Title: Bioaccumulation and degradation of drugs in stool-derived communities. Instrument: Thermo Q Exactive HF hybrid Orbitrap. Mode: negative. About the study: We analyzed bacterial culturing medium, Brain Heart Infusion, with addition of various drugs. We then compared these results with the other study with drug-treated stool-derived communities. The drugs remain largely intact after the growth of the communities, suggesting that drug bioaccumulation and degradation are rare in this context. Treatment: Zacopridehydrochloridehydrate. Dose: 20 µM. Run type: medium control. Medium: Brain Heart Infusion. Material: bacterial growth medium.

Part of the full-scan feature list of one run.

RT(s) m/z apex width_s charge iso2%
70 248.078 2.3e5 6 - -
70 273.146 2.1e5 11 - -
70 206.013 2.0e5 11 - -
70 296.125 1.8e5 9 - -
70 424.150 1.5e5 13 - -
70 160.841 1.4e5 9 - -
70 211.072 1.4e6 5 - -
70 376.165 4.7e5 16 1 42
70 502.231 1.8e5 10 1 -
71 175.061 6.8e5 10 - -
71 182.093 3.4e5 7 - -
71 157.011 1.9e5 9 - -
71 201.051 1.9e5 5 - -
71 258.092 3.4e5 7 - -
71 269.114 2.2e5 38 - -
71 162.839 1.7e5 9 - -
71 80.916 9.1e5 2 - -
71 310.097 2.9e5 8 - -
71 335.092 2.2e5 10 - -
71 229.083 1.5e5 12 - -
71 389.147 1.5e5 7 - -
72 78.918 1.1e6 2 - -
72 164.035 1.4e5 9 - -
73 204.041 1.1e6 6 1 -
73 213.124 7.2e5 14 - -
73 326.111 1.7e5 8 - -
73 160.051 1.6e5 6 - -
73 82.953 5.8e5 3 - -
73 226.119 4.2e5 10 - -
73 319.945 1.6e5 5 - -
73 239.077 1.5e5 5 - -
74 116.996 2.5e5 4 - -
74 112.964 1.6e5 4 - -
74 364.152 1.6e5 8 - -
74 299.115 1.3e6 10 1 -
74 320.125 6.1e5 8 1 -
74 345.121 4.8e5 10 1 -
74 149.045 4.5e5 6 - -
74 195.051 2.8e5 6 - -
74 321.071 1.7e5 7 - -
74 301.769 1.3e5 10 - -
74 381.039 4.8e5 8 - -
74 113.024 3.3e5 12 - -
74 208.080 2.9e5 7 - -
74 131.034 2.5e5 6 - -
74 354.046 2.5e5 5 - -
74 311.044 2.5e5 6 - -
74 230.970 1.5e5 10 - -
74 223.072 1.4e5 6 - -
75 356.044 1.9e5 6 - -
75 204.791 1.8e5 12 - -
75 444.181 1.6e5 11 - -
75 435.188 3.9e5 5 - -
75 165.074 2.7e5 10 - -
75 568.299 1.5e5 14 - -
76 183.113 5.2e5 13 - -
76 227.166 2.6e5 7 - -
76 309.046 2.4e5 8 - -
76 527.226 2.3e5 6 - -
76 333.083 1.7e5 7 - -
76 226.986 3.3e5 5 - -
76 373.173 2.9e5 4 - -
76 227.164 2.4e5 3 - -
76 259.055 1.5e5 4 - -
76 287.004 6.9e5 7 1 100
76 257.114 5.2e5 19 1 -
76 224.988 3.3e5 4 - -
76 132.054 1.6e5 6 - -
76 200.056 1.3e5 5 - -
77 82.953 7.3e5 27 - -
77 379.041 5.0e5 7 - -
77 309.028 2.3e5 10 - -
77 338.136 2.1e5 3 - -
77 198.038 1.8e5 8 - -
77 452.086 1.5e5 7 - -
77 187.072 1.4e5 5 - -
77 206.789 2.8e5 11 - -
77 276.120 2.6e5 4 - -
77 450.189 1.8e5 7 - -
77 163.006 1.6e5 7 - -
77 339.120 1.4e5 10 - -
77 215.067 1.4e5 13 - -
77 454.084 1.4e5 7 - -
78 177.040 6.2e5 15 - -
78 182.045 5.5e5 10 - -
78 307.030 2.8e5 8 - -
78 140.985 2.1e5 29 - -
78 280.104 1.5e5 8 - -
78 314.172 6.3e5 19 - -
78 358.162 3.1e5 5 - -
78 248.741 2.2e5 10 - -
78 261.109 1.7e5 4 - -
79 422.112 1.5e6 10 1 -
79 394.098 4.5e5 10 1 -
79 380.146 4.2e5 6 1 -
79 252.737 3.1e5 9 - -
79 454.181 1.9e5 14 - -
79 335.110 1.9e5 5 - -
79 275.981 1.6e5 5 - -
79 331.655 1.6e5 7 - -
79 229.976 1.5e5 5 - -
79 471.247 1.4e5 4 - -
79 331.012 4.1e5 8 - -
79 250.739 5.0e5 9 - -
79 295.030 2.8e5 7 - -
79 138.019 1.5e5 25 - -
79 257.024 1.3e5 8 - -
80 283.978 6.4e5 6 - -
80 294.688 5.4e5 7 - -
80 396.096 4.1e5 10 - -
80 285.708 1.5e5 9 - -
80 373.607 1.4e5 6 - -
80 296.686 5.1e5 9 - -
80 297.028 2.7e5 8 - -
80 292.691 2.1e5 7 - -
80 505.167 1.9e5 8 - -
80 290.136 1.5e5 5 - -
80 341.015 1.4e5 7 - -
80 228.971 1.4e5 10 - -
80 377.603 1.3e5 6 - -
81 100.933 9.1e5 19 - -
81 171.041 6.9e5 5 - -
81 329.014 4.0e5 7 - -
81 285.065 2.6e5 10 - -
81 227.168 2.5e5 12 - -
81 375.605 2.3e5 5 - -
81 182.824 1.7e5 9 - -
81 298.684 1.6e5 6 - -
81 212.977 1.4e5 6 - -
81 219.077 7.4e5 9 - -
81 285.976 6.2e5 5 - -
81 241.002 5.9e5 5 - -
81 204.051 5.0e5 10 - -
81 356.146 3.2e5 4 - -
81 197.093 3.0e5 16 - -
81 289.012 1.9e5 8 - -
81 222.765 1.9e5 11 - -
81 283.996 1.8e5 5 - -
81 196.061 1.7e5 8 - -
81 287.014 1.7e5 6 - -
81 268.019 1.5e5 5 - -
81 281.998 1.4e5 13 - -
82 243.099 1.0e6 11 1 -
82 239.004 6.1e5 5 - -
82 250.057 4.9e5 9 - -
82 507.165 1.8e5 7 - -
82 511.184 1.7e5 5 - -
82 133.040 1.7e5 15 - -
82 337.004 1.4e5 5 - -
82 343.013 1.3e5 6 - -
82 144.923 6.6e5 31 - -
82 305.014 2.8e5 3 - -
82 273.070 2.5e5 5 - -
82 71.013 2.5e5 11 - -
82 128.996 2.4e5 19 - -
82 409.173 1.4e5 5 - -
82 263.062 1.3e5 6 - -
82 87.008 1.2e6 3 - -
82 61.987 6.8e5 11 - -
82 385.173 4.3e5 4 - -
82 199.108 4.1e5 9 - -
82 114.019 3.9e5 8 - -
82 325.013 2.7e5 6 - -
82 307.012 2.6e5 3 - -
82 251.023 2.4e5 11 - -
82 406.099 1.9e5 5 - -
82 283.103 1.8e5 5 - -
82 383.146 1.7e5 7 - -
82 256.838 1.6e5 16 - -
82 116.920 1.5e5 18 - -
82 355.020 1.5e5 24 - -
82 339.002 1.4e5 3 - -
83 293.136 4.7e5 6 1 -
83 477.199 4.0e5 10 - -
83 487.184 3.8e5 5 1 -
83 202.018 3.1e5 10 - -
83 387.189 3.0e5 6 - -
83 432.163 2.4e5 7 - -
83 293.076 2.3e5 5 - -
83 165.066 2.3e5 7 - -
83 275.095 2.1e5 6 - -
83 227.043 2.1e5 5 - -
83 408.096 1.9e5 6 - -
83 271.094 1.5e5 4 - -
83 193.017 1.4e5 25 - -
83 292.013 1.3e5 3 - -
83 451.184 1.1e6 4 1 -
83 453.200 7.7e5 5 1 -
83 475.183 5.8e5 4 1 -
83 222.974 4.8e5 14 - -
83 359.146 3.1e5 5 - -
83 489.200 2.8e5 6 - -
83 226.085 2.1e5 6 - -
83 421.173 1.8e5 4 - -
83 158.050 1.5e5 13 - -
84 159.046 5.2e5 13 - -
84 156.029 3.7e5 8 - -
84 167.001 3.6e5 8 - -
84 181.098 3.3e5 5 - -
84 262.039 3.0e5 8 - -
84 430.147 2.9e5 4 - -
84 316.151 2.5e5 5 - -
84 287.994 1.8e5 11 - -
84 361.126 1.7e5 7 - -
84 382.162 7.0e5 5 1 -
84 201.088 5.5e5 9 - -
84 142.050 3.2e5 13 - -
84 247.044 3.2e5 14 - -
84 436.184 3.0e5 5 - -
84 338.110 2.6e5 8 - -
84 426.244 2.5e5 8 - -
84 406.162 2.3e5 6 - -
84 306.119 1.9e5 7 - -
84 156.058 1.6e5 4 - -
84 270.059 1.5e5 6 - -
84 427.184 1.5e5 5 - -
84 323.044 1.4e5 4 - -
84 314.115 1.0e6 7 1 -
84 240.028 2.7e5 9 - -
84 412.229 1.6e5 9 - -
84 358.199 1.6e5 11 - -
84 395.146 1.6e5 6 - -
84 301.012 1.5e5 25 - -
84 313.104 1.4e5 5 - -
85 216.051 3.0e5 7 - -
85 248.078 1.8e5 8 - -
85 336.130 1.7e5 8 - -
85 267.109 4.9e5 8 - -
85 135.970 3.4e5 18 - -
85 270.099 3.1e5 5 - -
85 332.021 2.7e5 8 - -
85 384.178 2.0e5 6 - -
85 391.136 1.6e5 6 - -
86 115.920 1.0e6 33 - -
86 211.091 6.3e5 8 - -
86 313.141 4.0e5 5 - -
86 252.948 2.5e5 33 - -
86 303.083 2.3e5 8 - -
86 290.125 2.3e5 7 - -
86 157.061 1.8e5 10 - -
86 411.225 6.2e5 9 - -
86 113.035 4.9e5 10 - -
86 257.078 2.4e5 6 - -
86 388.188 2.4e5 9 - -
86 96.008 2.0e5 8 - -
87 215.973 2.3e5 14 - -
87 246.065 2.2e5 7 - -
87 232.975 1.9e5 11 - -
87 182.057 1.9e5 6 - -
87 274.130 1.7e5 10 - -
87 367.162 3.0e5 6 - -
87 185.064 1.8e5 7 - -
87 408.145 1.7e5 3 - -
87 301.997 1.3e5 8 - -
87 263.071 1.1e6 18 - -
87 218.025 1.7e5 7 - -
87 410.160 1.7e5 5 - -
87 289.039 1.4e5 14 - -
87 467.215 1.4e5 7 - -
88 246.088 4.9e5 7 - -
88 226.995 2.2e5 9 - -
88 213.088 1.9e5 12 - -
88 126.066 1.4e5 7 - -
88 125.046 8.8e5 8 - -
88 133.077 6.5e5 6 - -
88 203.082 2.2e5 9 - -
88 298.104 1.8e5 6 - -
88 198.077 1.7e5 15 - -
88 133.060 1.6e5 1 - -
88 311.169 1.4e5 16 - -
89 346.115 5.2e5 5 - -
89 248.033 5.1e5 5 - -
89 369.130 3.7e5 4 - -
89 398.193 2.3e5 7 - -
89 339.123 1.9e5 4 - -
89 250.030 1.5e5 5 - -
89 182.996 5.4e5 11 - -
89 152.035 2.6e5 6 - -
89 217.091 1.7e5 5 - -
89 259.094 1.6e5 19 - -
90 316.107 4.1e5 7 - -
90 258.062 3.9e5 5 - -
90 176.082 2.7e5 9 - -
90 241.189 2.5e5 2 - -
90 153.066 1.7e5 5 - -
90 439.184 1.4e5 5 - -
90 326.049 3.9e5 5 - -
90 245.045 1.6e5 8 - -
90 454.183 7.2e5 5 1 -
90 333.083 2.6e5 9 - -
90 199.061 2.5e5 16 - -
90 300.073 2.4e5 5 - -
90 181.061 1.5e5 10 - -
90 321.018 1.5e5 13 - -
91 248.023 4.5e5 6 - -
91 229.058 2.2e5 6 - -
91 235.926 1.9e5 14 - -
91 179.034 1.8e5 8 - -
91 183.041 1.7e5 10 - -
91 230.050 1.4e5 8 - -
91 376.181 3.0e5 8 - -
91 296.042 1.5e5 6 - -
92 196.072 6.3e5 7 - -
92 310.120 4.1e5 6 - -
92 241.185 3.0e5 3 - -
92 239.015 1.5e5 10 - -
92 305.216 1.4e5 7 - -
92 424.176 8.1e5 7 1 -
92 270.066 4.2e5 7 - -
92 200.056 4.1e5 7 - -
92 500.225 2.2e5 7 - -
92 430.220 1.8e5 7 - -
92 155.046 1.8e5 8 - -
92 270.110 1.7e5 6 - -
92 339.009 1.3e5 10 - -
93 189.033 1.0e6 6 - -
93 224.104 2.2e5 8 - -
93 291.200 2.0e5 7 - -
93 209.066 1.7e5 14 - -
93 357.080 1.6e5 16 - -
93 342.027 1.5e5 5 - -
93 112.980 1.3e5 6 - -
93 215.103 7.5e5 27 1 -
93 241.191 3.8e5 1 - -
93 113.008 2.2e5 1 - -
93 86.993 1.6e5 6 - -
93 362.092 1.5e5 7 - -
93 88.011 2.6e5 11 - -
93 264.088 1.7e5 5 - -
93 278.099 1.5e5 14 - -
94 214.108 3.3e5 9 - -
94 232.939 2.1e5 7 - -
94 172.061 1.0e6 13 1 -
94 302.092 4.1e5 4 - -
94 414.188 3.8e5 7 - -
94 184.043 2.9e5 8 - -
94 159.007 2.1e5 23 - -
95 133.077 5.2e5 3 - -
95 128.071 4.0e5 8 - -
95 321.109 3.3e5 6 - -
95 277.184 2.6e5 9 - -
95 189.040 2.0e5 6 - -
95 431.161 1.8e5 6 - -
95 460.230 1.6e5 11 - -
95 381.116 1.4e5 7 - -
95 260.970 1.4e5 2 - -
95 61.987 8.1e5 2 - -
95 191.001 3.1e5 8 - -
95 470.160 2.8e5 6 1 -
95 102.948 2.6e5 24 - -
95 348.076 1.8e5 4 - -
95 383.144 1.8e5 5 - -
95 177.022 8.5e5 9 - -
95 239.077 7.3e5 4 - -
95 147.026 2.7e5 4 - -
95 191.014 2.0e5 21 - -
95 410.134 1.9e5 4 - -
95 364.146 1.8e5 4 - -
95 317.007 1.3e5 24 - -
96 247.063 1.0e6 3 - -
96 101.024 7.9e5 5 - -
96 218.960 6.8e5 5 - -
96 236.056 6.4e5 8 - -
96 362.165 5.5e5 4 1 -
96 127.000 3.3e5 8 - -
96 389.168 3.1e5 5 - -
96 478.186 2.8e5 3 - -
96 261.079 2.6e5 5 - -
96 174.022 1.8e5 6 - -
96 327.078 1.8e5 7 - -
96 437.124 1.6e5 3 - -
96 461.086 1.4e5 5 - -
96 315.028 1.4e5 9 - -
96 160.061 9.9e5 7 - -
96 277.096 8.8e5 11 - -
96 129.019 7.9e5 8 - -
96 188.056 7.6e5 12 - -
96 61.987 7.4e5 5 - -
96 393.134 6.8e5 5 1 -
96 325.081 5.2e5 9 - -
96 362.149 4.6e5 10 - -
96 233.028 4.1e5 5 - -
96 279.093 3.3e5 7 - -
96 222.063 3.3e5 5 - -
96 175.061 2.8e5 6 - -
96 165.019 2.2e5 14 - -
96 187.022 2.0e5 6 - -
96 129.038 1.8e5 3 - -
96 80.964 1.8e5 4 - -
96 292.997 1.8e5 3 - -
96 331.022 1.5e5 8 - -
96 281.026 1.5e5 9 - -
96 139.006 1.4e5 6 - -
97 68.995 1.3e6 17 - -
97 254.089 8.1e5 5 - -
97 133.079 5.1e5 3 - -
97 180.052 4.4e5 5 - -
97 197.042 3.9e5 5 - -
97 181.017 3.0e5 9 - -
97 446.215 2.6e5 4 - -
